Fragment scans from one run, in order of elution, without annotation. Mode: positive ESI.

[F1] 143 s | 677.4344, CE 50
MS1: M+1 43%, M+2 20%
[251.1504,100]
[110.0708,75]
[557.9494,74]
[72.0805,60]
[123.9013,57]
[319.0045,54]

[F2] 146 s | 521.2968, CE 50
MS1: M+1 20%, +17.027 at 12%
[86.0963,100]
[88.9761,63]
[299.1990,63]
[505.1669,54]

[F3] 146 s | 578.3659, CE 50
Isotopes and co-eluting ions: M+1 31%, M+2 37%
[228.4171,100]
[86.0966,26]
[196.3273,18]
[513.6556,18]
[106.7367,18]
[100.6880,17]
[192.4895,17]
[207.5887,17]
[190.1427,16]

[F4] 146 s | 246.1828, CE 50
[86.0963,100]
[87.0996,66]
[69.0696,2]
[133.1050,2]

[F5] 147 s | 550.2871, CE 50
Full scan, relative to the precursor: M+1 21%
[86.0963,100]
[228.4019,40]
[228.4471,25]
[228.5000,11]
[70.0649,10]
[58.3934,9]
[125.5665,9]
[93.7318,8]
[83.0484,8]

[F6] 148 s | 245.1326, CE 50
[86.0963,100]
[228.4178,6]
[132.1016,2]
[69.0697,2]

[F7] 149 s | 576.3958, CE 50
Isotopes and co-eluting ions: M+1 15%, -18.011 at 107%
[86.0965,100]
[173.1282,47]
[258.1468,34]
[70.0650,33]
[345.1796,33]
[521.9685,33]
[148.1264,29]

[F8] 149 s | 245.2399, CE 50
[86.0964,100]
[69.0697,2]

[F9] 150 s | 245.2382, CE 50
[86.0963,100]
[228.4176,7]
[69.0698,3]
[132.1020,2]

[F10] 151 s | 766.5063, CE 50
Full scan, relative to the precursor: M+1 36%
[228.4177,100]
[229.1538,24]
[86.0968,13]
[326.2087,12]
[95.8486,11]

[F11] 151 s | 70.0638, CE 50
[70.0650,100]
[43.0541,1]
[68.0493,1]
[52.9155,1]

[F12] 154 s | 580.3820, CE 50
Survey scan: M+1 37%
[228.4242,100]
[218.1629,12]
[132.7139,12]
[185.3780,11]

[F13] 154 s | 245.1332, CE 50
[86.0963,100]
[69.0698,8]

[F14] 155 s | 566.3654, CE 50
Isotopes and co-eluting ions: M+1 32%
[228.4230,100]
[94.2181,17]
[113.3797,16]
[74.2276,16]
[111.4912,15]
[266.6151,15]
[534.7720,14]
[63.8775,14]
[198.3127,14]
[279.7363,14]

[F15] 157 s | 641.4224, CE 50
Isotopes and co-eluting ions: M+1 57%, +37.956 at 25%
[70.0652,100]
[197.1290,28]
[428.8397,23]
[136.9298,19]

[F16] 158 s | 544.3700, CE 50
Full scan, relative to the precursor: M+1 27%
[70.0650,100]
[86.0965,39]
[229.1538,20]
[72.0809,14]

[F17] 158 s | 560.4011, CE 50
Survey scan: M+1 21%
[72.0808,100]
[70.0651,68]
[86.0972,32]
[244.7324,31]
[321.7459,30]
[104.8950,29]

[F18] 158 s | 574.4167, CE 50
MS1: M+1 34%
[86.0965,100]
[72.0808,63]
[68.8901,26]
[346.3166,26]

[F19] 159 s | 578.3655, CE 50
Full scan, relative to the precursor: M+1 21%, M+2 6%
[70.0652,100]
[86.0964,43]
[151.0023,34]
[368.2873,29]
[128.0148,29]

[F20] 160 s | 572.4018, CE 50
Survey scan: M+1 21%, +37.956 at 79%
[86.0966,100]
[70.0653,43]
[217.9708,43]
[325.3761,43]
[67.0553,42]

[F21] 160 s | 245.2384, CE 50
[86.0964,100]
[69.0698,11]

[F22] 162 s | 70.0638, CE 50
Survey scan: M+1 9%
[70.0650,100]
[43.0541,1]

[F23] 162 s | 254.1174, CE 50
[254.1176,100]
[208.1115,6]
[209.1207,5]
[210.1281,5]
[110.0707,4]
[111.0751,4]
[70.0649,3]
[60.0781,2]

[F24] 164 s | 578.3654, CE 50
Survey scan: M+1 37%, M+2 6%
[70.0652,100]
[86.0965,97]
[115.8606,43]
[251.1488,42]
[146.0478,39]
[525.1586,39]

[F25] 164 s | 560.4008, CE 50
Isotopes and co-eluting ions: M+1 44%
[70.0651,100]
[72.0809,58]
[228.4317,49]
[228.4025,42]
[87.9018,30]
[257.3819,24]

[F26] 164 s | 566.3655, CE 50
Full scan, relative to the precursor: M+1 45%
[148.8415,100]
[71.0749,100]
[224.8973,88]
[61.9760,85]

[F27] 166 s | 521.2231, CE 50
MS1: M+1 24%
[305.8420,100]
[232.8517,97]
[377.9000,81]
[125.1081,80]

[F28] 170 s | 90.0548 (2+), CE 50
[44.0494,100]
[90.0548,5]
[41.4538,3]
[41.8599,3]
[98.3018,3]
[164.3940,3]

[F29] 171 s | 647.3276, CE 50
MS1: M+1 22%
[86.0964,100]
[82.8838,67]
[70.0652,65]
[166.0880,59]

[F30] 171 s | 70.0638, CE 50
[70.0650,100]
[43.0543,1]
[41.0385,1]
[47.9258,1]

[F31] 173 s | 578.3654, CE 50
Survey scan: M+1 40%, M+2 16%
[70.0651,100]
[86.0968,76]
[132.0238,32]
[110.0707,31]

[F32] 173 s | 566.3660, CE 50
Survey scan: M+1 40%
[315.0703,100]
[108.0151,91]
[364.3980,88]
[304.7491,82]

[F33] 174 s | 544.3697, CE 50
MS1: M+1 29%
[70.0650,100]
[72.0807,19]
[86.0965,17]
[229.1552,16]

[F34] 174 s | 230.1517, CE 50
[70.0651,100]
[71.0684,51]
[86.0963,4]
[72.0807,3]

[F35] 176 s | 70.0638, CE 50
[70.0650,100]
[43.0541,1]
[68.0493,1]

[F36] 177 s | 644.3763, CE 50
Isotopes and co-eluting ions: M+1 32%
[70.0651,100]
[251.1503,67]
[110.0708,52]
[86.0968,37]
[452.3691,35]
[588.3957,35]
[552.8956,33]
[480.1967,32]
[272.9393,31]
[594.1403,28]

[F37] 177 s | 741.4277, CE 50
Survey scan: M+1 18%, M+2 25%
[251.1494,100]
[229.1556,47]
[110.0713,44]
[301.1802,33]

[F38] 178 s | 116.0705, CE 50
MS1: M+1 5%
[70.0650,100]
[116.0705,18]

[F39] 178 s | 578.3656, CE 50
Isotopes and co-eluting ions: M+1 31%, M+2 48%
[70.0649,100]
[229.1558,25]
[427.0584,22]
[289.1876,20]

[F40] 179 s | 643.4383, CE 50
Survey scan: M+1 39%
[70.0649,100]
[183.1494,23]
[215.0403,20]
[459.9457,19]

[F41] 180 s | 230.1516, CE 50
[70.0650,100]
[71.0683,52]
[86.0963,4]
[72.0806,3]

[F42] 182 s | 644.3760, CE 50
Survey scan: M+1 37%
[251.1503,100]
[110.0714,95]
[70.0652,50]
[536.0347,32]

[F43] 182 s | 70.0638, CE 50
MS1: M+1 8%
[70.0650,100]
[43.0542,1]
[41.0384,1]
[40.9740,1]

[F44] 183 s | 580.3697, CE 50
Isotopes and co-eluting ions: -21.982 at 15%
[120.0809,100]
[72.0806,73]
[70.0650,72]
[433.2440,68]

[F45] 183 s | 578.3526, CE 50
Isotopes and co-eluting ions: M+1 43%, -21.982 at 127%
[70.0651,100]
[86.0966,21]
[229.1541,20]
[366.2352,20]

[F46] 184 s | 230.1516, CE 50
[70.0650,100]
[71.0683,50]
[86.0964,4]

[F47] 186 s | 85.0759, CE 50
[85.0760,100]
[68.0493,5]

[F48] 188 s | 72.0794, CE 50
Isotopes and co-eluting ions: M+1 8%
[72.0807,100]
[55.0542,39]
[57.0572,6]
[53.0384,1]

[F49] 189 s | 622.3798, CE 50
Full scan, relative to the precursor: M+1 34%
[70.0651,100]
[229.1555,39]
[136.0756,28]
[80.9391,20]

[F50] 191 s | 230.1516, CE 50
[70.0650,100]
[71.0683,53]
[86.0963,5]
[72.0806,3]

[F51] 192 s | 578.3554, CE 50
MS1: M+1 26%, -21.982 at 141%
[70.0651,100]
[575.9488,35]
[532.9971,35]
[72.0807,32]
[367.1360,32]
[120.0818,29]

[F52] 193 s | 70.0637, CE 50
[70.0650,100]
[43.0541,1]
[68.0493,1]

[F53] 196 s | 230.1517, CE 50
[70.0650,100]
[71.0683,51]
[86.0963,5]
[72.0807,3]

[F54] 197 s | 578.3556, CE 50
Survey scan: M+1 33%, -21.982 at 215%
[228.4177,100]
[70.0650,94]
[72.0807,22]
[97.3333,19]
[96.0146,17]
[187.4470,17]
[91.3030,16]
[63.4119,15]
[147.3743,15]

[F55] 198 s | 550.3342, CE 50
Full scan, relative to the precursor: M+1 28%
[228.4170,100]
[61.6431,10]
[86.4537,9]
[114.7781,9]
[98.6327,9]
[60.9837,8]

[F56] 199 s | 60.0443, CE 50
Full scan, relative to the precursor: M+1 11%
[60.0443,100]
[43.0178,46]
[42.0337,2]
[44.0494,2]
[45.0571,1]

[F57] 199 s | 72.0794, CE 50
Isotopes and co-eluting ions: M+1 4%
[72.0807,100]
[55.0541,61]
[57.0572,10]

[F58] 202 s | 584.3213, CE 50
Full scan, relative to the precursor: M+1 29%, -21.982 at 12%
[228.4034,100]
[228.4361,69]
[134.6601,20]
[325.8005,19]
[75.6830,19]

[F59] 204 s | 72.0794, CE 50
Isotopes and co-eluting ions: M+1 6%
[55.0542,100]
[72.0807,99]
[57.0572,13]

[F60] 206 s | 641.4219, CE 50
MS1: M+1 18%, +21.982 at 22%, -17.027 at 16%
[228.4097,100]
[70.0649,43]
[72.0808,18]
[228.4401,16]
[183.1488,12]
[81.8481,8]

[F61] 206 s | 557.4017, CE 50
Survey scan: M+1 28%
[70.0649,100]
[242.1865,98]
[86.0966,91]
[72.0805,83]
[225.1596,77]
[59.0016,51]
[97.9434,50]
[519.6215,49]
[359.7308,47]
[406.2330,47]
[141.1007,45]
[89.9577,45]
[553.6166,45]
[190.8339,43]
[256.0890,40]

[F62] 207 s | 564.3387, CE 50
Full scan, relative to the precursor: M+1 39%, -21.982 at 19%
[228.4085,100]
[70.0650,82]
[86.0966,20]
[218.2239,20]
[61.2940,19]
[208.4818,18]

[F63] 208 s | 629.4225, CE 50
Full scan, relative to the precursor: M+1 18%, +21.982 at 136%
[228.3999,100]
[70.0652,85]
[228.4487,68]
[228.3474,24]
[228.5008,23]
[84.3724,23]
[91.7604,22]
[68.6964,21]
[71.7461,20]
[228.3081,19]
[73.6377,18]

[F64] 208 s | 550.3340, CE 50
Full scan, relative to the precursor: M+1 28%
[235.1216,100]
[110.0717,97]
[70.0650,82]
[410.7480,80]

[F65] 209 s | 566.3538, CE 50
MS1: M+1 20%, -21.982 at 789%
[228.4176,100]
[70.0653,13]
[73.7812,12]
[64.5569,11]
[484.1828,11]
[141.3349,10]
[142.2038,10]
[80.1686,9]
[195.1464,9]

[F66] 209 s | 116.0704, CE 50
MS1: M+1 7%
[70.0651,100]
[116.0706,20]

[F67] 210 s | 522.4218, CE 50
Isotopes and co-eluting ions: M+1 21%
[104.1069,100]
[60.0806,5]

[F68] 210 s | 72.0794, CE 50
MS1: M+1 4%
[55.0542,100]
[72.0807,89]
[57.0572,15]

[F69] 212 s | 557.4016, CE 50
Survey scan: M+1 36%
[225.1595,100]
[242.1854,87]
[86.0963,65]
[72.0806,58]
[78.9581,45]
[78.9176,36]

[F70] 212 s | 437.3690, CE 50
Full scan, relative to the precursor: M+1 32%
[104.1067,100]
[228.4231,83]
[228.3759,21]
[85.3438,20]
[136.2105,16]
[144.7169,16]
[70.3467,14]

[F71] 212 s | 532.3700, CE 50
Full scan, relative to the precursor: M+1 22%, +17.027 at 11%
[86.0965,100]
[104.1070,38]
[72.0810,33]
[222.9408,26]

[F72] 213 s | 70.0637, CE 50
[70.0650,100]
[43.0542,1]
[68.0494,1]

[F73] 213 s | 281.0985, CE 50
[86.0964,100]
[78.9535,5]
[171.9632,5]
[77.9659,5]

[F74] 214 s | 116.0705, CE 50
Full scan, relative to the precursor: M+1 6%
[70.0651,100]
[116.0705,22]

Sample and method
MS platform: Thermo Orbitrap Exploris 240
Run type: pooled QC
Sample: material: Bacterial cells
Project: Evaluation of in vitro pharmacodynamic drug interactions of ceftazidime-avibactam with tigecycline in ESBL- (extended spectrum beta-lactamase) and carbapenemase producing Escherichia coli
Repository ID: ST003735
